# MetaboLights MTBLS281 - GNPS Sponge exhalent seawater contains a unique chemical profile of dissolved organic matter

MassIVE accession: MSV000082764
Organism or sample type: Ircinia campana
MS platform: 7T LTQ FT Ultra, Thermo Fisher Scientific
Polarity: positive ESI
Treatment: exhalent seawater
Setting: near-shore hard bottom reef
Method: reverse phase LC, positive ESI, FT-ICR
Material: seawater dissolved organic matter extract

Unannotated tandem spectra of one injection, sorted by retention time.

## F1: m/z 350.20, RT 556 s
220.1009 (1000)
332.1292 (601)
306.1919 (260)
350.2021 (160)
333.0879 (111)
178.0800 (97)
221.1631 (90)
304.1854 (76)
274.2179 (72)
288.1780 (55)
307.0827 (52)
290.3316 (45)
176.0031 (40)

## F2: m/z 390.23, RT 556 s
372.1334 (1000)
332.1591 (971)
346.1645 (319)
373.1828 (198)
344.1037 (135)
354.1641 (133)
358.0966 (76)
328.1327 (72)
232.0868 (70)
330.1436 (65)
286.2065 (56)
360.3320 (47)
345.1874 (47)
331.1667 (42)
304.2382 (42)
380.8104 (41)

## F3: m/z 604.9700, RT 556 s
587.1425 (1000)
586.1658 (750)
569.1163 (148)
561.1774 (138)
560.1877 (136)
544.2865 (84)
595.9069 (77)
588.1272 (76)
542.1921 (69)
572.0998 (67)
568.5132 (50)
567.9835 (43)
543.1115 (41)
595.1533 (41)

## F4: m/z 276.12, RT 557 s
258.0629 (1000)
230.0859 (244)
259.0103 (159)
232.0703 (158)
213.0416 (113)
257.0231 (105)
248.1731 (94)
229.1457 (87)
234.1291 (85)
215.9836 (80)
244.1700 (72)
160.9397 (66)
231.1829 (65)
204.1711 (65)
192.1149 (63)
203.0809 (60)
159.0952 (58)
206.0897 (53)
220.0924 (50)
188.0883 (50)
189.0305 (47)
215.1764 (41)
246.0912 (40)

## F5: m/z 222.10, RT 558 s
148.0104 (1000)
203.9775 (891)
129.9633 (312)
87.9274 (228)
116.0101 (196)
203.2008 (152)
180.0301 (81)
143.9264 (77)
102.0880 (68)
194.0278 (63)
97.9421 (57)
176.0990 (54)
163.1273 (51)
146.8198 (49)
162.1281 (42)

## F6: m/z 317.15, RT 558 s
299.1080 (1000)
258.0710 (385)
273.1016 (193)
271.0859 (167)
214.1611 (158)
212.9927 (96)
281.1548 (84)
257.1266 (83)
289.2160 (80)
299.9389 (75)
285.1765 (70)
275.0541 (54)
259.0136 (52)
243.0820 (43)
255.0658 (42)
215.1494 (41)
249.0709 (41)

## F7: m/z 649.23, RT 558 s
631.1656 (1000)
605.1925 (240)
632.2029 (178)
630.3088 (167)
613.2040 (163)
587.1652 (103)
603.2348 (103)
639.8705 (69)
617.4671 (67)
626.8990 (61)
614.2277 (53)
599.1315 (40)

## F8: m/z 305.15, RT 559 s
287.0995 (1000)
275.1139 (464)
259.0505 (266)
286.1712 (253)
245.0685 (214)
288.0847 (204)
214.1518 (145)
261.0347 (119)
269.1136 (91)
263.0702 (80)
260.2087 (71)
185.0634 (67)
276.9654 (65)
243.0829 (63)
205.0609 (55)
232.2311 (53)
231.1416 (52)
262.2426 (51)
246.0406 (48)
218.1707 (44)
273.1040 (41)

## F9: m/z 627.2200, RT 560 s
609.1532 (1000)
608.2791 (343)
610.1481 (275)
583.1641 (167)
591.0052 (149)
582.2313 (70)
592.1295 (67)
595.1046 (62)
572.8690 (58)
581.3170 (54)

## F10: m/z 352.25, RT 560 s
334.1172 (1000)
335.0293 (189)
316.1173 (129)
306.2101 (129)
308.1483 (116)
292.2409 (70)
290.2625 (64)
320.1027 (55)
307.1575 (48)
234.1564 (42)
317.0008 (42)

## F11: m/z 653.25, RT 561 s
635.2084 (1000)
636.1395 (243)
617.2183 (237)
609.2535 (192)
634.2785 (119)
620.9997 (80)
591.1561 (74)
588.9530 (58)
610.2074 (58)
608.4351 (52)
570.9478 (48)
592.3503 (42)

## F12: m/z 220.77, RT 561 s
203.1145 (1000)
202.0193 (997)
176.9919 (779)
175.0251 (200)
193.1280 (172)
177.9917 (144)
178.9768 (126)
173.9460 (118)
176.0682 (112)
204.1249 (108)
192.1570 (97)
190.1571 (56)
147.9830 (56)
161.0532 (53)
162.9370 (48)
